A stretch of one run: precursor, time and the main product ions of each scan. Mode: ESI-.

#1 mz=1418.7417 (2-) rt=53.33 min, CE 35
#peak_mz	intensity %
1295.758	5.1
1305.463	4.7
1379.336	2.9
1395.042	2.2
1990.136	100.0

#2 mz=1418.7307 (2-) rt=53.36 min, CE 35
#peak_mz	intensity %
714.621	11.6
1271.566	10.0
1295.038	48.0
1394.076	100.0
1764.859	24.0
1870.880	8.3
1900.870	11.0
1971.364	8.4
1996.620	10.9

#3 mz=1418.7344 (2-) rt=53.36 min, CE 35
#peak_mz	intensity %
1271.235	4.3
1305.312	14.0
1698.508	3.1
1847.742	2.6
1971.514	4.4
1974.270	6.0
1994.080	100.0

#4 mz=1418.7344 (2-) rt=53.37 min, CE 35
#peak_mz	intensity %
887.827	100.0
1205.953	26.1
1295.534	19.8
1744.073	44.4
1908.126	42.9
1962.896	36.6
1964.213	51.6
1971.890	24.0
1983.788	17.8
1992.989	33.0

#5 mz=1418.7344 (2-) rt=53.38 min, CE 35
#peak_mz	intensity %
1220.709	32.3
1390.859	63.7
1397.862	5.2
1401.411	6.5
1738.823	29.7
1872.707	13.1
1895.933	33.5
1949.923	18.4
1977.385	14.5
1992.745	100.0
1996.675	20.8

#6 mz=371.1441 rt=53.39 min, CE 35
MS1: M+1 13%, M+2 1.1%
#peak_mz	intensity %
143.011	100.0
144.115	53.6
152.910	70.7
154.057	8.4
157.029	2.3
227.005	61.3
228.018	6.2
245.121	8.2
277.147	7.0
279.236	4.7
280.132	3.4
298.104	3.8
312.367	3.9
328.239	7.9
334.062	6.1
335.312	4.6
336.151	30.3
338.121	2.6
339.302	2.6
353.356	30.2
354.174	18.3
355.218	10.5

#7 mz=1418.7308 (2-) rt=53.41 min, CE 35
#peak_mz	intensity %
1158.926	42.5
1644.603	17.9
1872.607	27.3
1894.237	51.0
1898.401	52.3
1960.268	88.3
1981.078	100.0

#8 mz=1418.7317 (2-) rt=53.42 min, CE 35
#peak_mz	intensity %
930.854	64.9
1348.288	68.9
1368.972	100.0
1541.921	29.9
1849.886	26.2
1901.476	18.2
1910.880	37.5
1940.452	22.1
1948.830	38.1

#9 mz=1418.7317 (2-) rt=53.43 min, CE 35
#peak_mz	intensity %
1256.164	44.7
1399.408	100.0
1817.099	13.3
1865.280	18.0
1989.138	8.5

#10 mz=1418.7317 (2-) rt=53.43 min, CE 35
#peak_mz	intensity %
608.547	67.1
849.785	10.4
860.281	13.3
998.808	14.1
1183.532	100.0
1294.927	29.6
1387.699	17.0
1647.671	11.6
1698.560	10.4
1804.646	6.1
1912.284	15.0
1966.525	13.2
1972.870	10.4
1986.249	12.3
1987.048	32.7

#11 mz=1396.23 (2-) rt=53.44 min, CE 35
#peak_mz	intensity %
683.603	7.7
816.444	18.8
1118.586	10.2
1119.187	10.3
1161.484	25.6
1203.581	20.2
1204.749	7.5
1211.880	13.3
1217.258	18.4
1224.367	22.0
1225.430	15.2
1232.929	85.5
1281.934	37.8
1306.973	7.8
1337.424	29.0
1375.022	100.0
1458.822	15.3
1569.874	20.7
1570.897	9.0
1587.910	10.9
1588.860	8.6
1698.820	7.4

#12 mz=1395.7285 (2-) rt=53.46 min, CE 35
#peak_mz	intensity %
816.472	15.0
1118.842	18.6
1161.510	31.8
1203.623	26.0
1204.767	8.4
1211.792	10.7
1216.569	9.6
1217.328	9.8
1224.269	21.5
1232.898	91.0
1273.352	7.5
1282.063	30.6
1329.274	8.1
1337.484	24.6
1375.042	100.0
1378.708	12.0
1458.908	14.7
1569.860	22.5
1570.811	12.5
1587.907	14.6
1698.756	8.7
1975.460	28.0

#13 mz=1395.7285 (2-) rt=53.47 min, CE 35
#peak_mz	intensity %
816.508	11.0
1119.102	13.9
1126.122	10.1
1161.637	32.5
1203.740	22.9
1212.124	10.2
1217.424	18.7
1223.938	21.5
1224.839	28.0
1225.837	11.1
1232.906	86.3
1233.682	29.2
1281.741	15.9
1282.649	29.2
1337.560	14.6
1374.996	100.0
1375.769	46.9
1378.497	11.3
1458.833	10.8
1569.965	21.8
1570.867	17.2
1587.811	14.5

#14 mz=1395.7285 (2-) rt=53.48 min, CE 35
#peak_mz	intensity %
816.481	15.5
1093.159	8.7
1118.624	14.4
1125.634	11.1
1161.265	15.0
1175.694	9.1
1203.633	31.4
1216.606	20.1
1223.433	11.4
1224.056	13.5
1225.200	17.3
1232.739	100.0
1273.382	8.1
1281.683	22.3
1337.255	25.8
1374.826	91.6
1378.190	11.2
1458.951	18.1
1569.827	28.9
1570.889	8.4
1587.882	28.3
1698.784	10.4

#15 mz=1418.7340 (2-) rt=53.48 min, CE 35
#peak_mz	intensity %
1054.643	48.2
1336.819	16.4
1378.723	76.2
1392.214	33.9
1422.199	17.9
1451.982	100.0
1562.527	9.1
1816.042	18.8
1945.124	18.8

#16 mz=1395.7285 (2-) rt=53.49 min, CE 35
#peak_mz	intensity %
816.440	12.4
1126.270	11.0
1161.604	25.4
1162.301	12.5
1203.457	17.0
1204.512	18.3
1217.140	11.2
1224.836	31.3
1225.775	10.9
1233.399	100.0
1234.298	16.7
1282.044	31.1
1282.952	26.2
1337.836	29.3
1375.468	96.8
1376.291	37.0
1378.977	16.9
1459.876	10.6
1569.976	12.6
1570.944	12.7
1571.824	11.4
1588.891	11.3

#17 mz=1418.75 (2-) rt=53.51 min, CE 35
#peak_mz	intensity %
587.229	22.6
1183.341	95.1
1755.188	9.1
1779.161	22.3
1834.790	14.0
1916.703	65.5
1933.143	12.4
1935.664	22.3
1945.384	12.4
1962.486	100.0
1963.670	15.8
1975.720	24.2
1980.316	20.7
1990.920	33.9

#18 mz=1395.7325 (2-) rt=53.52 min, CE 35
#peak_mz	intensity %
816.513	13.1
1126.025	10.2
1152.972	8.4
1161.534	39.1
1203.689	16.9
1204.694	10.9
1212.301	9.1
1216.642	9.9
1217.328	14.4
1224.048	21.8
1224.877	12.6
1232.945	100.0
1282.067	29.5
1329.099	9.2
1337.587	21.5
1375.074	83.6
1378.440	9.3
1458.837	13.0
1569.775	17.2
1570.728	15.7
1587.963	11.8
1996.874	59.9

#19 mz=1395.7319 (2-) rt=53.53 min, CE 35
#peak_mz	intensity %
816.567	14.8
1126.076	11.9
1161.503	31.9
1203.714	21.4
1204.569	13.1
1217.008	18.9
1224.001	18.3
1224.904	19.8
1233.008	83.1
1233.723	27.9
1281.634	15.0
1282.491	38.3
1337.524	24.2
1374.714	35.2
1375.455	100.0
1378.763	12.9
1459.882	11.9
1569.830	21.5
1570.796	24.0
1587.822	12.2
1588.827	14.6
1698.794	12.9

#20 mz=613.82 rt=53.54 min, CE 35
#peak_mz	intensity %
211.974	13.4
271.176	7.5
286.802	23.3
311.169	21.5
399.382	29.2
425.491	16.7
439.309	22.3
458.387	10.9
478.114	16.8
482.355	12.9
486.880	40.2
517.275	41.3
521.122	19.3
529.700	14.8
545.004	33.1
551.705	6.2
567.809	100.0
570.412	17.0
574.898	17.8
595.286	34.0
596.301	50.8
605.946	93.7

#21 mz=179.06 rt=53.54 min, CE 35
#peak_mz	intensity %
88.925	24.4
112.969	18.7
118.850	51.7
123.097	17.0
131.113	15.7
133.964	6.3
134.943	65.5
142.876	66.7
150.035	7.2
161.021	100.0
163.849	9.7

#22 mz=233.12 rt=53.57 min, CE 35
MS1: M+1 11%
#peak_mz	intensity %
215.083	100.0
217.032	2.2

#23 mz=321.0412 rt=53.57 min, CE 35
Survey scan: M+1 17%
#peak_mz	intensity %
121.002	7.9
134.966	2.2
200.929	2.7
241.153	100.0
242.096	2.3
303.143	6.9

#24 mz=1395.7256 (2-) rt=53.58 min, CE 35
#peak_mz	intensity %
816.513	20.2
1119.168	12.8
1161.514	34.8
1203.609	35.5
1204.601	14.8
1212.415	10.7
1217.104	26.0
1224.626	23.8
1225.509	23.5
1232.662	29.0
1233.428	91.3
1281.980	29.6
1282.806	15.4
1328.884	14.5
1337.531	23.9
1374.748	45.4
1375.512	100.0
1458.802	11.2
1569.856	15.9
1570.848	24.1
1587.833	13.2
1700.356	11.8

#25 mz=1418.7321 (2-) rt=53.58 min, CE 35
#peak_mz	intensity %
1134.778	32.2
1387.529	100.0
1846.530	10.6
1949.088	21.8
1990.297	23.1
1992.357	34.2

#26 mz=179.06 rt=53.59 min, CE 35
#peak_mz	intensity %
70.990	4.9
87.036	2.5
88.923	29.7
92.982	2.5
99.061	2.5
108.958	2.5
112.994	6.0
124.989	5.5
130.999	19.6
134.913	100.0
137.119	16.5
143.048	46.9
150.966	36.4
161.000	52.1
164.025	2.2

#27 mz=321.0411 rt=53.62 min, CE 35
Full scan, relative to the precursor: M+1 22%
#peak_mz	intensity %
120.981	6.5
135.012	2.3
201.001	3.4
241.063	100.0
274.988	2.1
277.116	2.4
303.274	5.4

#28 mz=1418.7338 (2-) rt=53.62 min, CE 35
#peak_mz	intensity %
879.209	41.0
1305.585	100.0
1736.501	36.1
1885.855	78.9
1899.086	21.2
1963.084	36.5
1995.695	86.9

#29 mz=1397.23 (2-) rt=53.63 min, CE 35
#peak_mz	intensity %
816.484	21.7
1119.832	17.6
1153.733	16.4
1161.818	55.4
1176.277	17.8
1203.625	23.8
1204.629	26.6
1217.276	30.5
1224.481	38.5
1225.434	23.8
1233.033	87.4
1233.782	61.9
1282.174	47.0
1282.833	27.4
1337.977	34.2
1375.173	62.0
1375.956	100.0
1459.835	16.1
1569.888	14.8
1570.861	23.0
1571.796	19.9
1588.894	15.2

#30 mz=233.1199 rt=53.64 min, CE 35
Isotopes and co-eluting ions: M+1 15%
#peak_mz	intensity %
215.067	100.0
217.030	2.9

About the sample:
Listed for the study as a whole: food metagenome, blank sample
Instrument: LTQ-FT (Thermo Fisher Scientific)
Sample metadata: food: Liquid milk; organism: food metagenome
Title: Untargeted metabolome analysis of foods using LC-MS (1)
